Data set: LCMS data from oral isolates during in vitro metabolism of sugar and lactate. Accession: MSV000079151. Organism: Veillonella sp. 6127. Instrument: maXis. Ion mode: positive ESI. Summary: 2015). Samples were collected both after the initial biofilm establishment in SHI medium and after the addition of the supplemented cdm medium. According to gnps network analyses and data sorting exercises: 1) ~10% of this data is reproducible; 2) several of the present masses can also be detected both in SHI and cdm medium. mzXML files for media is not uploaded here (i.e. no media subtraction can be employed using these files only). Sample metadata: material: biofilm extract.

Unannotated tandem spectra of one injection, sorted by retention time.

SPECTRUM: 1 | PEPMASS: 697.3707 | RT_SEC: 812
|peak_mz|int|
|---|---|
|172.1154|999|
|697.3736|686|
|116.0519|116|
|286.0378|92|
|173.1180|87|
|150.1270|63|
|268.0293|52|
|492.5452|48|
|226.9576|47|
|695.4716|42|
|694.4326|41|
|136.1100|41|
|471.1095|39|
|344.2300|38|

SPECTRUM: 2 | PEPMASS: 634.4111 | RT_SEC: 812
|peak_mz|int|
|---|---|
|634.4099|999|
|419.2782|341|
|430.9078|279|
|226.9522|268|
|631.4218|268|
|632.4911|228|
|632.4557|222|
|632.4719|207|
|150.1279|193|
|420.2789|191|
|445.2907|176|
|363.1758|165|
|632.4232|163|
|631.4644|147|

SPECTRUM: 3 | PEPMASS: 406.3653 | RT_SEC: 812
|peak_mz|int|
|---|---|
|406.3647|999|
|184.0718|155|
|404.3363|53|
|135.0033|43|
|109.0992|42|
|185.1241|42|
|390.4063|42|
|145.1024|41|
|321.9863|41|
|97.0088|40|
|281.1211|37|
|294.1397|37|
|200.9469|35|
|363.3465|35|

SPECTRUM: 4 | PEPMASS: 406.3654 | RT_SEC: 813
|peak_mz|int|
|---|---|
|406.3651|999|
|184.0734|185|
|404.2929|105|
|404.3201|100|
|151.0990|85|
|265.9597|69|
|190.0578|67|
|217.1951|67|
|350.2985|67|
|137.0055|65|
|404.1428|64|
|135.0049|63|
|363.2870|63|
|215.1819|62|

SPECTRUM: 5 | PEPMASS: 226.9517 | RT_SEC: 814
|peak_mz|int|
|---|---|
|184.1237|999|
|171.1394|982|
|188.9783|982|
|225.1535|965|
|181.1651|913|
|128.1432|879|
|90.9705|862|
|209.1064|827|
|126.9744|809|
|117.9636|758|
|209.1697|758|
|200.9736|603|
|114.9526|517|

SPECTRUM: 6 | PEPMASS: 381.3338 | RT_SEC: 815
|peak_mz|int|
|---|---|
|381.3332|999|
|167.9933|74|
|211.0707|56|
|147.1111|46|
|271.1518|46|
|343.2275|46|
|184.8914|45|
|280.1455|44|
|379.2357|44|
|349.3492|41|
|107.9652|40|
|215.1672|40|
|335.2660|40|
|366.3802|39|

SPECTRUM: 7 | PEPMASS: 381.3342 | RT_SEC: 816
|peak_mz|int|
|---|---|
|381.3314|999|
|167.9993|83|
|135.1195|73|
|217.1979|73|
|150.1316|70|
|312.1245|69|
|338.3447|69|
|219.1999|66|
|367.3635|64|
|95.0837|63|
|363.2971|62|
|323.1623|59|
|90.9723|58|
|323.3304|56|

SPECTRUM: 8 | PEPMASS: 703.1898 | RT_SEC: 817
|peak_mz|int|
|---|---|
|703.1893|999|
|499.0993|632|
|226.9503|419|
|326.9898|333|
|501.0960|317|
|172.1145|294|
|284.9155|263|
|184.0749|227|
|500.0956|197|
|476.1179|190|
|325.2665|188|
|570.2218|177|
|132.9821|163|
|164.1423|145|

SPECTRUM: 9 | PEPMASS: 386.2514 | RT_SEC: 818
|peak_mz|int|
|---|---|
|386.2509|999|
|304.1725|906|
|305.1782|184|
|306.1700|83|
|341.3649|55|
|384.3795|53|
|373.1881|52|
|313.1378|46|
|95.0856|43|
|168.2047|43|
|286.9953|42|
|100.0389|42|
|367.3557|41|
|234.1250|40|

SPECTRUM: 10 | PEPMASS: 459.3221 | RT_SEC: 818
|peak_mz|int|
|---|---|
|459.3239|999|
|457.3432|395|
|457.3142|300|
|418.2748|281|
|456.4456|272|
|457.2703|256|
|179.0443|228|
|203.1800|215|
|456.3571|215|
|226.9516|193|
|253.2147|190|
|139.1474|187|
|358.2845|187|
|123.9626|183|

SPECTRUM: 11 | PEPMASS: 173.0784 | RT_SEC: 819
|peak_mz|int|
|---|---|
|173.0773|999|
|135.1064|108|
|150.9716|102|

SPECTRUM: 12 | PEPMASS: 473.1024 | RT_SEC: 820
|peak_mz|int|
|---|---|
|473.1058|999|
|471.1047|796|
|172.1166|498|
|183.1177|220|
|471.3242|206|
|116.0499|180|
|431.3355|160|
|471.3599|141|
|470.3705|139|
|310.3105|138|
|280.1686|118|
|199.1184|110|
|470.4364|105|
|97.0969|103|

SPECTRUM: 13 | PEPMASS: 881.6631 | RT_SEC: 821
|peak_mz|int|
|---|---|
|463.3535|999|
|441.2945|709|
|461.3402|618|
|466.5334|525|
|464.3589|411|
|462.3422|357|
|217.1035|303|
|442.3007|257|
|459.3226|199|
|467.5343|176|
|879.6503|143|
|465.3655|133|
|218.1099|123|
|460.3303|118|

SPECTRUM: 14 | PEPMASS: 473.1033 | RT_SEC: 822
|peak_mz|int|
|---|---|
|471.1058|999|
|473.1028|507|
|172.1151|466|
|183.1185|361|
|200.9473|361|
|116.0527|291|
|336.9164|209|
|270.9756|197|
|174.1113|162|
|432.3256|152|
|372.3812|140|
|184.1181|123|
|310.3093|117|
|429.3697|117|

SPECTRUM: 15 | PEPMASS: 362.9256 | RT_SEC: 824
|peak_mz|int|
|---|---|
|284.2948|999|
|158.9646|402|
|226.9521|360|
|277.0893|146|
|327.2214|129|
|107.9652|127|
|361.1609|123|
|361.2744|123|
|144.1379|121|
|184.9807|112|
|116.1055|106|
|256.2610|106|
|282.3048|106|
|361.3766|97|

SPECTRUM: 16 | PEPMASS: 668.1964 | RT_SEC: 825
|peak_mz|int|
|---|---|
|464.1087|999|
|466.1081|559|
|465.1110|338|
|668.1997|225|
|150.1280|136|
|467.1046|124|
|135.0026|106|
|172.1148|102|
|430.1001|90|
|468.1116|82|
|622.0223|81|
|136.1114|80|
|664.4872|71|
|465.0324|70|

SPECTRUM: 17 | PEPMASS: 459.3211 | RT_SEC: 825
|peak_mz|int|
|---|---|
|459.3250|999|
|419.3363|376|
|457.4563|354|
|456.4558|301|
|417.3113|262|
|243.9494|234|
|116.0584|227|
|265.9617|216|
|237.1619|213|
|189.1644|198|
|217.1100|191|
|393.1757|191|
|420.3507|191|
|457.3127|188|

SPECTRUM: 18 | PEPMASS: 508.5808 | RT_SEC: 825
|peak_mz|int|
|---|---|
|508.5821|999|
|441.2962|830|
|506.4677|232|
|442.2992|229|
|470.2273|133|
|315.1522|108|
|464.3560|90|
|466.1067|86|
|492.5497|83|
|506.3814|81|
|443.3059|80|
|465.3745|80|
|505.3927|80|
|468.2331|71|

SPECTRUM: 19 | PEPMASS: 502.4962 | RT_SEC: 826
|peak_mz|int|
|---|---|
|463.3525|999|
|502.4961|934|
|461.3389|635|
|462.3415|332|
|464.3584|220|
|465.3698|210|
|459.3255|183|
|500.4221|147|
|500.5275|144|
|433.3613|122|
|464.1041|111|
|460.3195|92|
|233.0849|86|
|499.2593|82|

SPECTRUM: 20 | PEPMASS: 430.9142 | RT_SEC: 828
|peak_mz|int|
|---|---|
|226.9516|999|
|429.3170|407|
|206.1039|146|
|227.9511|146|
|428.4180|142|
|189.1669|140|
|256.2066|130|
|267.2235|125|
|153.1262|123|
|172.1117|121|
|146.0604|119|
|283.2383|113|
|195.0533|111|
|158.9671|109|

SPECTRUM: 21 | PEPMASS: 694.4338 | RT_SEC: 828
|peak_mz|int|
|---|---|
|424.1375|999|
|694.4303|478|
|150.1261|329|
|425.1416|292|
|396.1378|166|
|692.4646|165|
|426.1388|157|
|691.5698|133|
|691.7811|120|
|158.9686|95|
|226.9531|92|
|199.1858|90|
|628.4343|87|
|204.0917|86|

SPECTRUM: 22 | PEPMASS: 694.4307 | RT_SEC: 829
|peak_mz|int|
|---|---|
|424.1393|999|
|694.4330|655|
|425.1438|516|
|150.1262|438|
|426.1371|274|
|561.5054|203|
|691.5034|181|
|560.5035|173|
|398.1498|144|
|691.4566|144|
|691.5594|138|
|226.9477|131|
|298.9237|128|
|396.1475|126|

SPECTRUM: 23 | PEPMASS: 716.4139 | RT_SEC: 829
|peak_mz|int|
|---|---|
|716.4133|999|
|713.5063|287|
|577.5126|255|
|150.1260|186|
|714.5019|182|
|294.2761|145|
|698.5509|138|
|252.2697|136|
|579.5464|134|
|389.3098|128|
|648.5661|128|
|464.8888|126|
|195.0005|125|
|557.4014|123|

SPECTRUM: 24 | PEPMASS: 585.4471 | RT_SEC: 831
|peak_mz|int|
|---|---|
|150.1280|999|
|583.4935|921|
|585.4471|698|
|582.4896|272|
|583.3644|270|
|172.1157|228|
|226.9545|209|
|582.5912|198|
|204.0860|181|
|381.1289|152|
|583.5676|150|
|543.3344|148|
|109.0992|145|
|363.9384|143|

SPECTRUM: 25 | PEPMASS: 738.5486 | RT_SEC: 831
|peak_mz|int|
|---|---|
|738.5490|999|
|150.1270|464|
|173.0767|225|
|736.5871|219|
|151.1332|196|
|217.1099|196|
|120.9660|154|
|426.9812|144|
|516.9380|142|
|189.1424|135|
|220.9240|133|
|592.5828|127|
|736.9861|121|
|700.8033|117|

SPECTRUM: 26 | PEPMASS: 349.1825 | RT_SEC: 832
|peak_mz|int|
|---|---|
|349.1835|999|
|308.2059|115|
|242.8563|103|
|158.9683|101|
|347.3432|99|
|91.0539|90|
|265.9628|88|
|347.0948|84|
|347.1615|81|
|322.1648|75|
|309.2130|73|
|335.1637|68|

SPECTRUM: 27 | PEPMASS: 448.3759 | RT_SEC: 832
|peak_mz|int|
|---|---|
|448.3772|999|
|226.9524|465|
|407.3359|234|
|149.1311|193|
|270.9878|185|
|138.1398|182|
|123.1199|176|
|446.2887|165|
|243.9466|162|
|446.3694|162|
|244.9761|159|
|406.3207|159|
|120.9872|153|
|242.9277|153|

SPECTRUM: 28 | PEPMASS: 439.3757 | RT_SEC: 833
|peak_mz|int|
|---|---|
|439.3745|999|
|437.3763|70|
|437.3510|55|
|437.2439|52|
|423.3655|42|
|172.1171|36|
|287.9808|36|
|96.0975|36|
|145.1048|35|
|158.9634|33|
|185.1702|33|
|149.1263|31|
|243.2102|31|
|184.1830|30|

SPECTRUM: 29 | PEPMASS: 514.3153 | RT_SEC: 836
|peak_mz|int|
|---|---|
|514.3139|999|
|512.5029|168|
|475.3520|79|
|283.2605|73|
|256.2644|62|
|116.0519|58|
|511.3900|56|
|172.1142|55|
|311.2956|52|
|477.3344|42|
|343.1573|41|
|511.3502|41|
|173.1185|40|
|471.3629|40|

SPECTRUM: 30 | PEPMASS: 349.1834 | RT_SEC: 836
|peak_mz|int|
|---|---|
|349.1832|999|
|213.1372|81|
|282.9940|73|
|157.0870|71|
|241.1196|65|
|347.2432|53|
|334.1516|51|
|214.9628|33|

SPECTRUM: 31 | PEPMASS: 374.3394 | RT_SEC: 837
|peak_mz|int|
|---|---|
|374.3383|999|
|372.2706|70|
|272.1424|62|
|372.3085|44|
|372.3699|41|
|202.9845|40|
|108.0831|40|
|249.1429|39|
|372.1856|36|
|218.9967|35|
|305.1496|34|
|286.1667|30|
|309.1327|30|
|313.1839|30|

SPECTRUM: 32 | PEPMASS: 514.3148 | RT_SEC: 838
|peak_mz|int|
|---|---|
|514.3141|999|
|512.5075|519|
|511.5937|140|
|471.3537|133|
|256.2637|127|
|512.4006|116|
|311.2921|112|
|475.3530|94|
|116.0525|90|
|512.3050|88|
|283.2667|77|
|243.9380|74|
|284.2746|69|
|476.3604|67|

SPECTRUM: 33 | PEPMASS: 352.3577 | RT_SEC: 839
|peak_mz|int|
|---|---|
|352.3576|999|
|226.9498|96|
|350.2925|95|
|132.9867|69|
|197.9743|62|
|218.9230|62|
|216.9220|51|
|142.1236|49|
|158.9683|48|
|312.3198|43|
|350.1851|41|
|333.3554|39|
|217.0864|34|
|281.8735|33|

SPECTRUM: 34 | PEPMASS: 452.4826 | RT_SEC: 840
|peak_mz|int|
|---|---|
|452.4799|999|
|450.3206|148|
|237.1036|116|
|312.2687|115|
|450.3813|111|
|231.2381|97|
|256.2653|95|
|210.1031|92|
|115.0955|89|
|165.1601|89|
|135.0047|86|
|246.1300|86|
|298.3185|86|
|414.2713|86|

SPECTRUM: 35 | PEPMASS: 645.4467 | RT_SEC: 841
|peak_mz|int|
|---|---|
|359.2231|999|
|150.1261|578|
|645.4506|540|
|360.2225|350|
|151.1301|322|
|643.5191|235|
|643.4799|207|
|588.5356|193|
|135.1080|167|
|344.3269|162|
|580.6434|157|
|343.2421|155|
|226.9457|153|
|405.1113|150|

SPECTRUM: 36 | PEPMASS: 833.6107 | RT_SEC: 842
|peak_mz|int|
|---|---|
|833.6105|999|
|199.1859|74|
|831.6205|71|
|142.9362|70|
|830.5592|70|
|173.0766|68|
|218.1081|67|
|495.1901|67|
|679.4990|66|
|240.1873|65|
|331.2212|65|
|173.0504|64|
|408.2298|64|
|466.1000|64|

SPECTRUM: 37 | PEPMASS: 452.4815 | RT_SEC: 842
|peak_mz|int|
|---|---|
|452.4806|999|
|228.2294|288|
|256.2625|205|
|140.1400|115|
|156.1331|103|
|450.3085|101|
|413.2837|99|
|450.3523|99|
|388.4035|97|
|225.1117|93|
|265.9672|93|
|449.3571|92|
|294.2115|90|
|396.2914|90|

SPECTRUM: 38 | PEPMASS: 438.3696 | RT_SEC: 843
|peak_mz|int|
|---|---|
|438.3684|999|
|436.2886|269|
|120.0914|154|
|210.1350|147|
|240.1904|147|
|355.2550|129|
|107.0881|124|
|135.0025|124|
|255.1695|122|
|272.0275|120|
|422.3496|115|
|216.9283|113|
|218.9997|111|
|169.9880|108|

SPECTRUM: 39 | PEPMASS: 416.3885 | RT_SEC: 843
|peak_mz|int|
|---|---|
|416.3863|999|
|131.0910|84|
|224.2037|83|
|107.0840|77|
|93.0685|75|
|130.1613|72|
|150.1244|72|
|119.0859|67|
|196.1724|67|
|149.1312|64|
|161.1337|63|
|414.2108|63|
|95.0857|61|
|133.1015|61|

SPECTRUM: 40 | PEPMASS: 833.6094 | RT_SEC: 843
|peak_mz|int|
|---|---|
|833.6147|999|
|243.9378|299|
|135.0016|223|
|831.6089|210|
|173.0819|165|
|652.6226|165|
|531.3680|147|
|302.2295|138|
|167.9778|134|
|830.0840|134|
|235.1404|132|
|550.3529|132|
|804.2933|130|
|282.2714|124|

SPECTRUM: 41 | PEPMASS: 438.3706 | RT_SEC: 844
|peak_mz|int|
|---|---|
|438.3688|999|
|403.3347|108|
|395.2896|103|
|254.1911|102|
|185.1160|100|
|180.1833|97|
|197.9800|96|
|436.3490|94|
|257.2176|92|
|256.2355|91|
|283.1949|91|
|346.3463|91|
|348.2749|89|
|308.2165|88|

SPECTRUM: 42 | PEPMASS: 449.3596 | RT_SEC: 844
|peak_mz|int|
|---|---|
|449.3575|999|
|167.9936|130|
|179.9927|111|
|447.2817|78|
|237.1833|77|
|447.3567|76|
|214.2573|75|
|333.2392|74|
|152.0201|73|
|134.0054|70|
|130.1561|69|
|407.3536|69|
|97.1009|68|
|153.0180|68|

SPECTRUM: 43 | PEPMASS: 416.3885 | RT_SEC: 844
|peak_mz|int|
|---|---|
|416.3869|999|
|212.2017|106|
|198.1807|90|
|167.9907|79|
|236.1974|76|
|130.1580|75|
|287.2332|75|
|177.1628|69|
|266.1934|69|
|374.3310|68|
|122.1040|65|
|334.2936|65|
|133.1015|64|
|175.1038|64|

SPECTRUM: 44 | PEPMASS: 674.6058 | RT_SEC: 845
|peak_mz|int|
|---|---|
|674.6063|999|
|259.1645|894|
|466.1140|776|
|128.1432|732|
|150.1273|710|
|471.3380|657|
|607.3120|631|
|325.2715|596|
|671.5096|535|
|588.5247|521|
|470.0974|464|
|672.6289|381|
|366.2658|377|
|135.1112|350|

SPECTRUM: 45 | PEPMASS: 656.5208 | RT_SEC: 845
|peak_mz|int|
|---|---|
|588.5309|999|
|150.1281|650|
|589.5327|428|
|590.5386|145|
|635.6337|138|
|298.0128|122|
|617.6075|122|
|636.6101|105|
|151.1307|104|
|269.2347|80|
|654.6179|80|
|613.5191|78|
|613.4444|77|
|148.1097|76|

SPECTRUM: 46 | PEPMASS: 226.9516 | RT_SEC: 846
|peak_mz|int|
|---|---|
|158.9662|999|
|183.0880|855|
|184.2018|831|
|225.1414|783|
|97.1028|575|
|167.0761|503|
|111.1144|448|
|114.1261|448|
|142.1591|424|
|156.0634|416|
|211.1486|416|
|166.0615|399|
|100.1146|383|
|208.1690|383|

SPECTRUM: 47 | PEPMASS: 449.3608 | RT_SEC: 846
|peak_mz|int|
|---|---|
|449.3552|999|
|282.2812|226|
|167.9927|214|
|447.3618|151|
|417.2538|147|
|382.2970|145|
|447.2100|139|
|135.0093|126|
|158.9715|126|
|226.9494|126|
|245.1131|124|
|354.2463|122|
|407.3118|118|
|408.3461|118|

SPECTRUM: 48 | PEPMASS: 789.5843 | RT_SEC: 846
|peak_mz|int|
|---|---|
|789.5821|999|
|158.9644|374|
|226.9503|328|
|150.1261|306|
|217.1056|206|
|355.2847|195|
|275.1941|163|
|172.1196|161|
|588.5314|159|
|787.5712|152|
|218.1032|150|
|226.2104|150|
|623.2981|148|
|173.0817|141|

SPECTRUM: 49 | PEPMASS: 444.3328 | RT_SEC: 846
|peak_mz|int|
|---|---|
|444.3320|999|
|116.0507|195|
|442.4579|194|
|442.3190|133|
|281.2165|125|
|172.1115|103|
|199.1465|99|
|403.0287|96|
|135.1042|89|
|426.3850|82|
|121.0966|76|
|404.3726|76|
|424.3655|75|
|174.1070|70|

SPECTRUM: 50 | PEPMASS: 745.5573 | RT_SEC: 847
|peak_mz|int|
|---|---|
|745.5582|999|
|675.6182|139|
|150.1280|105|
|674.5971|104|
|743.5620|86|
|379.9894|64|
|531.1981|64|
|709.4106|64|
|405.9531|61|
|617.5137|61|
|675.6758|60|
|131.1662|59|
|151.1322|59|
|549.6201|57|

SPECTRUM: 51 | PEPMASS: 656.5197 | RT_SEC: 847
|peak_mz|int|
|---|---|
|588.5322|999|
|589.5340|349|
|150.1288|273|
|654.5856|114|
|151.1319|104|
|357.2074|92|
|613.4500|71|
|180.0925|66|
|301.9958|65|
|590.5409|65|
|598.5034|65|
|156.1367|64|
|265.2725|63|
|351.9467|63|

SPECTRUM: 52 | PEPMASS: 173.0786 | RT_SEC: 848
|peak_mz|int|
|---|---|
|173.0784|999|
|135.1037|123|
|159.0895|99|
|160.0997|67|
|144.0783|49|
|131.0569|47|
|171.0952|44|

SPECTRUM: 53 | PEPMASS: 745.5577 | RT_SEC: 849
|peak_mz|int|
|---|---|
|745.5595|999|
|150.1269|441|
|674.6064|292|
|675.6041|259|
|151.1323|221|
|709.3674|192|
|135.1051|171|
|743.5554|139|
|474.9370|116|
|676.6118|115|
|173.0780|113|
|588.5273|104|
|600.3945|97|
|152.1331|95|

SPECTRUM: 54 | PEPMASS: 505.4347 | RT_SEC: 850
|peak_mz|int|
|---|---|
|505.4331|999|
|310.3080|46|
|463.3555|32|
|461.3445|13|
|311.3093|12|
|502.4369|12|
|502.4679|12|
|503.4579|10|
|281.1392|9|
|465.3706|8|
|462.3383|8|
|467.3351|8|
|252.2816|8|
|95.0527|7|

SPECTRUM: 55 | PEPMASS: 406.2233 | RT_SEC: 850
|peak_mz|int|
|---|---|
|406.2238|999|
|167.9946|707|
|168.9982|130|
|166.9866|77|
|137.1290|61|
|169.9900|56|
|162.0217|55|
|173.1396|54|
|363.2967|53|
|136.0252|52|
|183.1232|51|
|124.0204|51|
|283.2441|49|
|404.3433|49|

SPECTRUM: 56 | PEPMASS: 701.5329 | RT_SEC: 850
|peak_mz|int|
|---|---|
|701.5298|999|
|136.1116|491|
|217.1040|463|
|150.1272|367|
|699.5425|218|
|698.6499|201|
|699.4829|181|
|699.6635|169|
|218.1121|167|
|430.8990|161|
|362.9220|159|
|498.9086|143|
|647.3765|137|
|260.0888|133|

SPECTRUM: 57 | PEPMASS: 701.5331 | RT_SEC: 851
|peak_mz|int|
|---|---|
|701.5331|999|
|217.1048|419|
|136.1111|402|
|150.1275|369|
|226.9563|235|
|206.0085|218|
|135.0016|197|
|172.1120|197|
|699.5164|163|
|158.9610|146|
|430.9222|136|
|568.5461|129|
|379.1608|128|
|699.5757|128|

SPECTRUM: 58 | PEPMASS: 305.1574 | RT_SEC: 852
|peak_mz|int|
|---|---|
|305.1583|999|
|303.1309|126|
|187.0355|55|

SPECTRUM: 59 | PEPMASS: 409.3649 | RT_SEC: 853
|peak_mz|int|
|---|---|
|409.3661|999|
|407.1772|61|
|407.3578|45|
|167.9934|42|
|284.2488|41|
|213.1578|40|
|241.1817|40|
|177.1641|39|
|402.2448|38|
|270.8407|37|
|407.3215|37|
|226.9429|36|
|283.1516|36|
|243.2134|36|

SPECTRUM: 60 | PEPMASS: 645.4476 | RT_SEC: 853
|peak_mz|int|
|---|---|
|359.2186|999|
|643.5159|775|
|150.1276|770|
|645.4490|670|
|643.4283|660|
|357.2032|316|
|151.1335|297|
|643.4674|252|
|361.2358|207|
|643.5880|202|
|357.1520|177|
|195.0675|169|
|374.2043|169|
|525.4758|167|

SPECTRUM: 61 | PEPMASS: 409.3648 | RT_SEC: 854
|peak_mz|int|
|---|---|
|409.3662|999|
|407.3493|92|
|226.9488|78|
|372.2740|77|
|137.0078|74|
|253.1927|73|
|300.7505|73|
|216.1902|69|
|407.2083|69|
|131.9949|67|
|197.1269|67|
|182.1119|65|
|201.1626|65|
|129.9836|64|

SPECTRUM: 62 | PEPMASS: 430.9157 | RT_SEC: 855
|peak_mz|int|
|---|---|
|390.3709|999|
|226.9492|322|
|391.3733|312|
|227.9543|84|
|158.9637|63|
|173.1261|59|
|412.3659|58|
|167.9948|57|
|389.3337|57|
|219.2059|54|
|166.1592|53|
|123.1133|52|
|428.3520|51|
|116.0584|50|

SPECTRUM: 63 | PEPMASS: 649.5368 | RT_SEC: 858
|peak_mz|int|
|---|---|
|649.5363|999|
|150.1288|179|
|647.4596|157|
|323.2601|154|
|359.2202|126|
|361.2491|109|
|135.1013|107|
|646.4471|107|
|646.5294|102|
|264.2689|84|
|321.2318|84|
|136.1114|78|
|551.4651|75|
|647.6294|71|

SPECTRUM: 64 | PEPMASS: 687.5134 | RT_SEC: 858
|peak_mz|int|
|---|---|
|619.5286|999|
|150.1262|766|
|620.5297|505|
|685.4308|274|
|136.1134|160|
|629.5255|123|
|217.1018|122|
|621.5253|120|
|685.5313|110|
|137.1151|104|
|481.1272|102|
|521.4327|102|
|380.9137|97|
|632.5556|96|

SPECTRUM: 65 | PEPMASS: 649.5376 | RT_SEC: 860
|peak_mz|int|
|---|---|
|649.5350|999|
|150.1275|904|
|647.5447|230|
|151.1326|203|
|360.2174|201|
|647.4476|200|
|646.4515|189|
|361.2277|186|
|647.6285|182|
|647.5131|175|
|646.6270|167|
|339.2533|162|
|611.4396|151|
|634.6271|143|

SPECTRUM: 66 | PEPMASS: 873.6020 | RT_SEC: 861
|peak_mz|int|
|---|---|
|873.5985|999|
|226.9482|714|
|869.7056|591|
|266.9668|455|
|566.9003|435|
|808.8092|435|
|604.5316|421|
|676.5142|415|
|294.9323|401|
|665.8364|401|
|871.7158|401|
|451.3777|380|
|783.3339|380|
|197.9660|360|

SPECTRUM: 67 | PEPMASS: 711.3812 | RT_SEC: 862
|peak_mz|int|
|---|---|
|150.1277|999|
|226.9525|449|
|708.5869|434|
|151.1303|355|
|707.6324|281|
|707.5266|275|
|242.9402|198|
|573.1438|198|
|121.1164|192|
|709.5952|192|
|136.1130|189|
|217.1026|177|
|135.1043|171|
|164.1361|171|

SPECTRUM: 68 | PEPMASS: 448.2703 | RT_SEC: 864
|peak_mz|int|
|---|---|
|167.9931|999|
|448.2681|758|
|445.3961|216|
|445.3473|202|
|138.1305|175|
|179.1908|152|
|135.0141|147|
|158.9646|124|
|189.0411|124|
|408.3221|124|
|169.9879|122|
|175.9501|122|
|309.9974|119|
|315.0002|117|

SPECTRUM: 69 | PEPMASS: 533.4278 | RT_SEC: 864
|peak_mz|int|
|---|---|
|533.4295|999|
|311.2987|591|
|495.3629|537|
|284.2910|526|
|491.4224|505|
|270.9808|473|
|150.1286|467|
|225.1414|414|
|135.1019|408|
|136.1147|392|
|381.2783|387|
|531.3893|365|
|531.4567|365|
|531.3469|355|

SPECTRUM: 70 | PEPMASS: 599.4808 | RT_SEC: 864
|peak_mz|int|
|---|---|
|150.1274|999|
|599.4828|479|
|597.4631|257|
|596.6177|239|
|151.1297|164|
|596.4164|135|
|226.9518|123|
|158.9653|120|
|294.9372|112|
|596.2452|112|
|596.5152|105|
|580.4995|103|
|136.1147|99|
|284.2978|97|

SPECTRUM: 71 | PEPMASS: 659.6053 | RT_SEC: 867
|peak_mz|int|
|---|---|
|150.1279|999|
|659.6074|282|
|464.1089|126|
|151.1306|101|
|359.2152|76|
|657.6209|61|
|657.5286|53|
|164.1420|52|
|136.1108|48|
|172.1144|48|
|588.5149|44|
|373.1950|44|
|656.4911|40|
|656.5061|40|

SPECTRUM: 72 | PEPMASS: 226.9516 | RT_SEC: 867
|peak_mz|int|
|---|---|
|158.9599|999|
|149.1360|566|
|140.0504|482|
|97.1009|454|
|209.1631|447|
|185.1051|440|
|194.0956|412|
|111.1144|398|
|154.1896|377|
|130.0789|363|
|185.2026|363|
|225.1341|342|
|186.9836|321|
|140.9917|307|

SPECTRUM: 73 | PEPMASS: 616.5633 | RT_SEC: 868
|peak_mz|int|
|---|---|
|150.1282|999|
|616.5637|568|
|312.3222|324|
|614.4916|315|
|136.1120|235|
|243.9400|220|
|311.9276|174|
|614.5668|164|
|520.5189|144|
|574.4117|135|
|150.9203|133|
|547.5176|129|
|135.1065|121|
|216.9311|119|

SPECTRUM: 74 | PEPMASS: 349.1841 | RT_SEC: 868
|peak_mz|int|
|---|---|
|349.1825|999|
|150.1292|98|
|280.9954|77|
|347.2617|71|
|347.1986|66|
|347.1430|64|
|164.1468|60|
|158.9708|52|
|347.3322|46|
|129.9813|34|

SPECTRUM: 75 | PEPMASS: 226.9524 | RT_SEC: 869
|peak_mz|int|
|---|---|
|184.2077|999|
|158.9607|783|
|185.2107|519|
|90.9764|464|
|114.9525|464|
|208.1748|464|
|111.1186|416|
|210.1233|384|
|161.2018|352|
|225.1355|328|
|169.1223|280|
|132.9660|272|

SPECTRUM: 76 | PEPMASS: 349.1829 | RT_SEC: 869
|peak_mz|int|
|---|---|
|349.1827|999|
|164.1471|193|
|347.1616|130|
|164.9939|120|
|165.1422|108|
|216.7962|108|
|123.1199|106|
|308.2724|98|
|306.9739|88|
|282.9705|82|
|347.2505|76|
|230.0654|74|
|347.2024|64|
|261.1392|60|

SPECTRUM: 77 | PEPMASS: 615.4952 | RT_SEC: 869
|peak_mz|int|
|---|---|
|150.1277|999|
|615.4929|420|
|312.3236|155|
|151.1315|152|
|613.4617|140|
|135.1055|133|
|313.3246|84|
|613.5418|77|
|217.1070|76|
|545.3868|76|
|304.2636|74|
|480.3516|74|
|613.5173|74|
|149.1214|73|

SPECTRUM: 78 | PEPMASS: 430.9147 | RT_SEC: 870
|peak_mz|int|
|---|---|
|226.9522|999|
|158.9635|152|
|150.1340|146|
|429.3289|95|
|148.1193|74|
|363.2476|73|
|90.9751|70|
|428.4370|69|
|289.1740|66|
|167.1301|62|
|227.9585|61|
|362.9299|61|
|226.7717|60|
|410.3513|58|

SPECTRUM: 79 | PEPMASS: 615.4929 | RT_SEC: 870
|peak_mz|int|
|---|---|
|150.1285|999|
|136.1100|271|
|613.4614|250|
|613.5191|196|
|151.1307|175|
|313.2928|147|
|216.8723|138|
|312.3249|130|
|310.3092|110|
|134.8313|106|
|612.6404|105|
|313.3245|103|
|574.5067|102|
|150.1633|100|

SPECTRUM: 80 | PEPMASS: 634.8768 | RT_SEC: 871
|peak_mz|int|
|---|---|
|150.1277|999|
|430.9120|572|
|226.9526|537|
|158.9624|489|
|632.5543|451|
|362.9295|308|
|495.4353|288|
|594.4233|229|
|135.1032|227|
|431.9403|187|
|176.1507|163|
|599.3211|139|
|122.0973|132|
|632.1255|130|
